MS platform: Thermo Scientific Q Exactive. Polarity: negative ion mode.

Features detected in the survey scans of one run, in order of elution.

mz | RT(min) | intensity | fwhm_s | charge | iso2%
151.061 | 1.07 | 1.9e5 | 4 | - | -
114.936 | 1.07 | 6.0e4 | 5 | - | -
115.031 | 1.07 | 4.2e4 | 17 | - | -
179.038 | 1.11 | 3.6e5 | 3 | - | -
130.135 | 1.12 | 8.7e4 | 5 | - | -
179.038 | 1.14 | 3.7e5 | 78 | - | -
115.062 | 1.14 | 3.8e4 | 17 | - | -
136.016 | 1.20 | 5.0e4 | 2 | - | -
116.032 | 1.21 | 4.5e4 | 29 | - | -
151.061 | 1.22 | 1.6e5 | 31 | - | -
91.030 | 1.22 | 4.1e4 | 6 | - | -
130.135 | 1.23 | 6.6e4 | 12 | - | -
121.072 | 1.23 | 5.8e4 | 11 | - | -
95.010 | 1.23 | 5.0e4 | 11 | - | -
114.936 | 1.24 | 4.9e4 | 4 | - | -
91.030 | 1.27 | 4.7e4 | 9 | - | -
136.016 | 1.28 | 6.0e4 | 5 | - | -
114.936 | 1.29 | 5.2e4 | 6 | - | -
136.016 | 1.33 | 6.3e4 | 2 | - | -
120.987 | 1.39 | 5.6e4 | 22 | - | -
95.010 | 1.44 | 3.8e4 | 28 | - | -
130.135 | 1.45 | 5.6e4 | 19 | - | -
165.078 | 1.52 | 4.6e4 | 7 | - | -
121.072 | 1.56 | 5.7e4 | 25 | - | -
121.073 | 1.57 | 4.7e4 | 9 | - | -
130.135 | 1.57 | 4.2e4 | 17 | - | -
120.987 | 1.58 | 4.7e4 | 13 | - | -
116.035 | 1.61 | 6.1e4 | 38 | - | -
165.078 | 1.63 | 3.9e4 | 31 | - | -
91.030 | 1.72 | 4.1e4 | 4 | - | -
118.918 | 1.72 | 3.9e4 | 44 | - | -
91.030 | 1.76 | 4.2e4 | 3 | - | -
120.987 | 1.79 | 4.3e4 | 9 | - | -
121.072 | 1.81 | 4.6e4 | 7 | - | -
489.278 | 1.88 | 3.0e5 | 8 | 1 | -
433.141 | 1.90 | 8.2e4 | 8 | 1 | -
98.956 | 1.92 | 5.8e4 | 9 | - | -
217.976 | 1.93 | 6.5e4 | 10 | - | -
473.283 | 1.94 | 1.4e5 | 10 | 1 | -
239.997 | 1.94 | 3.9e4 | 12 | - | -
218.979 | 1.95 | 1.4e5 | 8 | - | -
200.986 | 1.96 | 5.6e4 | 10 | - | -
187.007 | 1.97 | 7.5e4 | 9 | - | -
158.987 | 1.98 | 5.1e4 | 9 | - | -
283.111 | 2.02 | 1.1e5 | 9 | 1 | -
229.959 | 2.03 | 4.0e4 | 10 | - | -
230.013 | 2.05 | 4.7e4 | 10 | - | -
230.997 | 2.05 | 4.5e4 | 8 | - | -
243.992 | 2.09 | 8.9e4 | 15 | - | -
118.904 | 2.10 | 5.5e4 | 8 | - | -
217.018 | 2.10 | 4.8e4 | 8 | - | -
239.013 | 2.10 | 3.8e4 | 9 | - | -
116.907 | 2.11 | 5.9e4 | 8 | - | -
126.953 | 2.16 | 2.0e5 | 9 | - | -
248.080 | 2.17 | 1.4e5 | 6 | 2 | -
94.951 | 2.17 | 4.9e4 | 28 | - | -
239.129 | 2.17 | 4.6e4 | 10 | - | -
95.011 | 2.20 | 4.2e4 | 9 | - | -
82.954 | 2.21 | 1.1e5 | 8 | - | -
84.951 | 2.21 | 4.3e4 | 9 | - | -
203.002 | 2.22 | 4.1e4 | 14 | - | -
769.503 | 2.23 | 5.4e4 | 6 | 1 | -
160.914 | 2.23 | 4.0e4 | 6 | - | -
367.358 | 2.25 | 8.8e4 | 8 | 1 | -
325.311 | 2.25 | 4.0e4 | 9 | - | -
327.233 | 2.26 | 3.9e5 | 6 | 1 | -
339.327 | 2.26 | 7.0e4 | 7 | - | -
200.986 | 2.26 | 6.8e4 | 28 | - | -
150.056 | 2.31 | 1.2e5 | 12 | - | -
309.280 | 2.31 | 7.8e4 | 5 | - | -
329.249 | 2.31 | 5.5e4 | 6 | - | -
307.264 | 2.31 | 4.6e4 | 5 | - | -
343.285 | 2.32 | 2.6e5 | 5 | 1 | 12
269.139 | 2.32 | 1.2e5 | 5 | - | -
567.536 | 2.32 | 1.1e5 | 3 | 1 | -
379.252 | 2.32 | 1.0e5 | 5 | - | -
168.066 | 2.32 | 9.3e4 | 10 | - | -
284.113 | 2.32 | 9.0e4 | 4 | - | -
297.280 | 2.32 | 8.7e4 | 6 | - | -
357.938 | 2.32 | 7.8e4 | 12 | - | -
305.248 | 2.32 | 7.0e4 | 5 | - | -
95.952 | 2.32 | 5.1e4 | 7 | - | -
343.899 | 2.32 | 4.6e4 | 16 | - | -
421.876 | 2.32 | 3.8e4 | 13 | - | -
269.249 | 2.32 | 4.2e5 | 5 | 1 | -
339.927 | 2.32 | 1.6e5 | 12 | - | -
267.233 | 2.32 | 8.3e4 | 8 | - | -
451.151 | 2.32 | 6.9e4 | 6 | - | -
329.270 | 2.32 | 6.0e4 | 5 | - | -
278.000 | 2.32 | 5.3e4 | 21 | - | -
417.905 | 2.32 | 4.6e4 | 13 | - | -
976.623 | 2.32 | 4.3e4 | 6 | - | -
287.612 | 2.33 | 1.0e5 | 5 | - | -
539.504 | 2.34 | 1.0e5 | 5 | 1 | -
177.997 | 2.34 | 1.0e5 | 6 | - | -
243.899 | 2.34 | 7.7e4 | 14 | - | -
221.987 | 2.34 | 5.1e4 | 6 | - | -
248.093 | 2.34 | 4.8e4 | 5 | - | -
315.254 | 2.35 | 3.8e5 | 5 | 1 | -
253.217 | 2.35 | 3.6e5 | 8 | 1 | -
182.046 | 2.35 | 2.2e5 | 7 | - | -
915.598 | 2.35 | 1.4e5 | 8 | 1 | 24
351.221 | 2.35 | 1.1e5 | 5 | - | -
511.473 | 2.35 | 9.1e4 | 4 | - | -
774.592 | 2.35 | 9.0e4 | 7 | 1 | -
138.056 | 2.35 | 7.9e4 | 9 | - | -
107.050 | 2.35 | 7.8e4 | 6 | - | -
124.984 | 2.35 | 6.1e4 | 14 | - | -
975.619 | 2.35 | 5.3e4 | 7 | - | -
277.217 | 2.35 | 5.2e4 | 5 | - | -
301.238 | 2.35 | 4.6e4 | 5 | - | -
338.931 | 2.35 | 4.4e4 | 11 | - | -
865.599 | 2.35 | 4.0e4 | 7 | - | -
447.134 | 2.36 | 2.2e5 | 5 | - | -
241.217 | 2.37 | 4.4e5 | 6 | 1 | -
288.619 | 2.37 | 7.9e4 | 6 | - | -
254.031 | 2.37 | 6.5e4 | 5 | - | -
95.010 | 2.37 | 6.1e4 | 27 | - | -
771.573 | 2.37 | 5.5e4 | 6 | 1 | -
81.046 | 2.37 | 4.7e4 | 41 | - | -
171.012 | 2.37 | 4.5e4 | 6 | - | -
669.531 | 2.37 | 3.9e4 | 8 | - | -
307.134 | 2.37 | 3.8e4 | 5 | - | -
773.588 | 2.38 | 1.5e5 | 8 | - | -
163.040 | 2.38 | 1.3e5 | 7 | - | -
126.936 | 2.38 | 4.3e4 | 6 | - | -
277.181 | 2.39 | 7.2e4 | 5 | - | -
679.318 | 2.39 | 6.9e4 | 7 | 1 | -
805.578 | 2.39 | 6.6e4 | 8 | 1 | -
171.056 | 2.39 | 4.5e4 | 5 | - | -
621.474 | 2.39 | 4.5e4 | 8 | - | -
448.137 | 2.39 | 4.3e4 | 5 | - | -
301.217 | 2.40 | 2.4e5 | 8 | 1 | -
585.329 | 2.40 | 2.1e5 | 7 | 1 | 13
599.489 | 2.40 | 1.6e5 | 7 | 1 | -
529.462 | 2.40 | 1.6e5 | 7 | 1 | -
214.108 | 2.40 | 1.5e5 | 5 | - | -
697.292 | 2.40 | 1.1e5 | 8 | - | -
275.046 | 2.40 | 1.0e5 | 11 | - | -
143.991 | 2.40 | 8.7e4 | 55 | - | -
615.448 | 2.40 | 4.9e4 | 7 | - | -
225.186 | 2.40 | 4.2e4 | 10 | - | -
297.243 | 2.41 | 4.5e5 | 6 | 1 | -
655.552 | 2.41 | 3.4e5 | 8 | 1 | 9
655.422 | 2.41 | 3.3e5 | 14 | 1 | 11
154.014 | 2.41 | 2.7e5 | 10 | - | -
251.013 | 2.41 | 1.4e5 | 9 | - | -
220.147 | 2.41 | 1.0e5 | 11 | - | -
701.557 | 2.41 | 7.6e4 | 8 | 1 | 25
313.239 | 2.41 | 5.9e4 | 7 | - | -
729.589 | 2.41 | 3.9e4 | 8 | - | -
293.176 | 2.42 | 2.6e5 | 6 | 1 | -
149.024 | 2.42 | 1.5e5 | 10 | - | -
233.155 | 2.44 | 3.6e5 | 9 | 1 | -
179.038 | 2.44 | 2.9e5 | 2 | - | -
715.443 | 2.44 | 4.9e4 | 6 | 1 | -
127.004 | 2.45 | 1.1e5 | 5 | - | -
305.024 | 2.45 | 9.6e4 | 8 | - | -
253.123 | 2.45 | 8.0e4 | 5 | - | -
296.617 | 2.45 | 7.5e4 | 6 | - | -
718.417 | 2.46 | 4.9e4 | 6 | - | -
221.082 | 2.47 | 1.6e5 | 7 | - | -
343.170 | 2.47 | 9.7e4 | 6 | - | -
396.348 | 2.48 | 9.4e4 | 6 | - | -
200.174 | 2.48 | 8.0e4 | 8 | - | -
295.228 | 2.48 | 6.5e4 | 11 | - | -
101.981 | 2.48 | 5.6e4 | 25 | - | -
299.075 | 2.48 | 4.0e4 | 11 | - | -
188.951 | 2.49 | 2.2e5 | 5 | - | -
265.181 | 2.49 | 1.4e5 | 5 | - | -
242.176 | 2.49 | 1.4e5 | 4 | - | -
191.108 | 2.49 | 1.1e5 | 21 | - | -
213.015 | 2.49 | 8.9e4 | 14 | - | -
248.093 | 2.49 | 5.8e4 | 3 | - | -
291.197 | 2.49 | 5.5e4 | 6 | - | -
390.240 | 2.49 | 4.9e4 | 5 | - | -
118.918 | 2.49 | 4.8e4 | 5 | - | -
247.170 | 2.49 | 4.5e4 | 5 | - | -
151.948 | 2.49 | 4.4e4 | 5 | - | -
136.016 | 2.49 | 4.3e4 | 3 | - | -
200.035 | 2.49 | 4.1e4 | 3 | - | -
113.024 | 2.50 | 3.2e5 | 6 | - | -
299.259 | 2.50 | 2.1e5 | 6 | 1 | -
164.035 | 2.50 | 1.8e5 | 5 | - | -
190.949 | 2.50 | 1.7e5 | 5 | - | -
221.155 | 2.50 | 1.3e5 | 3 | - | -
99.926 | 2.50 | 9.5e4 | 3 | - | -
110.025 | 2.50 | 8.2e4 | 10 | - | -
167.038 | 2.50 | 7.7e4 | 7 | - | -
100.933 | 2.50 | 7.6e4 | 2 | - | -
698.286 | 2.50 | 7.6e4 | 2 | - | -
339.327 | 2.50 | 7.1e4 | 3 | - | -
255.197 | 2.50 | 5.8e4 | 4 | - | -
298.047 | 2.50 | 5.7e4 | 3 | - | -
210.932 | 2.50 | 5.2e4 | 3 | - | -
506.243 | 2.50 | 4.7e4 | 4 | - | -
133.077 | 2.50 | 4.5e4 | 13 | - | -
473.384 | 2.51 | 4.3e5 | 6 | 1 | -
297.047 | 2.51 | 2.7e5 | 3 | - | -
149.009 | 2.51 | 2.6e5 | 8 | - | -
